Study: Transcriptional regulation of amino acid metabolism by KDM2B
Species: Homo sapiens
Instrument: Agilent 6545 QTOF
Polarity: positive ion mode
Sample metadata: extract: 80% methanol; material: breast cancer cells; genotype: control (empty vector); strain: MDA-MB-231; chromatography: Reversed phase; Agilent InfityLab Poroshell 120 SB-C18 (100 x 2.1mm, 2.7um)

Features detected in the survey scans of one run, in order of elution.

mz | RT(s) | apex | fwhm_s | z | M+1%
597.164 | 228 | 1.6e5 | 4 | - | -
380.111 | 229 | 1.0e6 | 4 | 1 | 12
483.120 | 229 | 5.1e5 | 6 | 1 | 18
219.133 | 229 | 2.3e5 | 3 | - | -
345.087 | 229 | 1.7e5 | 4 | - | -
371.191 | 229 | 5.8e5 | 3 | - | -
545.191 | 230 | 2.8e5 | 3 | - | -
615.971 | 230 | 1.8e5 | 103 | - | -
129.091 | 230 | 1.6e5 | 15 | - | -
250.038 | 231 | 9.0e5 | 6 | - | -
109.065 | 231 | 7.8e5 | 5 | - | -
266.010 | 231 | 7.7e5 | 6 | - | -
148.075 | 231 | 3.7e5 | 5 | - | -
714.232 | 231 | 2.9e5 | 3 | - | -
433.330 | 231 | 2.6e5 | 136 | - | -
550.160 | 231 | 2.6e5 | 3 | - | -
272.159 | 231 | 2.6e5 | 5 | - | -
369.111 | 231 | 2.6e5 | 4 | - | -
399.186 | 231 | 2.3e5 | 5 | - | -
431.088 | 231 | 2.1e5 | 4 | - | -
180.101 | 231 | 2.0e5 | 66 | - | -
376.171 | 231 | 1.9e5 | 4 | - | -
94.042 | 231 | 1.2e6 | 5 | - | -
93.070 | 231 | 9.1e5 | 5 | - | -
534.189 | 231 | 3.9e5 | 4 | - | -
353.147 | 231 | 3.5e5 | 4 | - | -
204.041 | 231 | 3.5e5 | 3 | - | -
169.093 | 231 | 2.9e5 | 3 | - | -
385.084 | 231 | 2.6e5 | 4 | - | -
210.050 | 231 | 2.4e5 | 5 | - | -
549.154 | 231 | 2.3e5 | 4 | - | -
584.393 | 231 | 2.2e5 | 5 | - | -
163.075 | 231 | 2.1e5 | 4 | - | -
215.138 | 231 | 2.1e5 | 13 | - | -
415.116 | 231 | 2.0e5 | 3 | - | -
191.146 | 231 | 1.9e5 | 125 | - | -
673.081 | 231 | 1.8e5 | 5 | - | -
105.070 | 232 | 3.5e5 | 5 | - | -
293.116 | 233 | 5.0e5 | 4 | - | -
211.143 | 233 | 4.7e5 | 6 | - | -
127.039 | 233 | 3.9e5 | 24 | - | -
430.081 | 233 | 2.9e5 | 5 | - | -
350.101 | 233 | 1.5e5 | 3 | - | -
297.029 | 233 | 7.2e5 | 7 | - | -
250.152 | 233 | 3.7e5 | 3 | - | -
114.055 | 233 | 3.3e5 | 133 | - | -
667.168 | 233 | 2.6e5 | 4 | - | -
246.144 | 234 | 5.0e5 | 5 | - | -
128.070 | 234 | 3.4e5 | 16 | - | -
267.097 | 235 | 1.2e6 | 4 | - | -
132.958 | 235 | 7.5e5 | 486 | - | -
125.039 | 235 | 1.7e5 | 40 | - | -
237.086 | 236 | 1.5e6 | 4 | 1 | 12
138.091 | 236 | 1.9e5 | 5 | - | -
248.148 | 236 | 1.8e5 | 6 | - | -
122.096 | 236 | 8.0e5 | 68 | - | -
120.981 | 238 | 2.4e5 | 36 | - | -
260.160 | 238 | 1.9e5 | 4 | - | -
143.070 | 238 | 1.9e5 | 15 | - | -
204.086 | 238 | 1.7e5 | 6 | - | -
265.121 | 241 | 6.9e5 | 4 | 1 | 12
158.096 | 242 | 1.9e5 | 32 | - | -
232.154 | 243 | 1.2e6 | 4 | 1 | 11
221.091 | 243 | 5.0e5 | 11 | 1 | 14
370.165 | 243 | 1.7e5 | 4 | 2 | 39
341.181 | 243 | 1.6e5 | 4 | - | -
295.181 | 244 | 1.7e5 | 4 | 2 | 29
266.068 | 244 | 1.6e5 | 4 | - | -
102.970 | 245 | 3.1e5 | 32 | - | -
211.107 | 246 | 5.7e5 | 4 | - | -
376.567 | 246 | 4.6e5 | 6 | 3 | 68
472.238 | 246 | 2.8e5 | 4 | 1 | 24
564.347 | 246 | 1.9e5 | 6 | 2 | 67
589.281 | 246 | 1.8e5 | 4 | 1 | 27
272.091 | 247 | 1.4e6 | 4 | 2 | 22
263.096 | 247 | 1.3e6 | 4 | - | -
332.180 | 247 | 2.8e5 | 4 | - | -
456.103 | 247 | 1.7e5 | 4 | 1 | 18
295.128 | 248 | 7.4e5 | 4 | 1 | 15
206.102 | 249 | 3.8e5 | 6 | 1 | 7
234.133 | 249 | 3.0e5 | 4 | - | -
364.170 | 249 | 2.4e5 | 4 | 1 | 14
144.065 | 249 | 2.0e5 | 55 | - | -
189.123 | 249 | 2.0e5 | 4 | - | -
310.127 | 249 | 4.3e5 | 7 | 1 | 14
319.113 | 249 | 3.9e5 | 4 | 1 | 14
268.103 | 250 | 2.5e5 | 235 | 1 | 14
192.086 | 250 | 2.3e5 | 6 | - | -
281.149 | 251 | 1.6e6 | 4 | 1 | 15
261.144 | 251 | 7.7e5 | 4 | - | -
208.063 | 251 | 1.9e5 | 4 | - | -
215.048 | 253 | 5.4e5 | 4 | - | -
311.123 | 253 | 3.6e5 | 4 | 1 | 15
169.060 | 253 | 2.6e5 | 3 | - | -
237.123 | 253 | 2.1e5 | 5 | 1 | 14
439.181 | 253 | 6.4e5 | 4 | 1 | 20
84.960 | 253 | 2.6e5 | 298 | - | -
283.121 | 254 | 1.9e5 | 6 | - | -
247.128 | 256 | 1.6e6 | 4 | 1 | 11
260.160 | 256 | 9.3e5 | 4 | 1 | 12
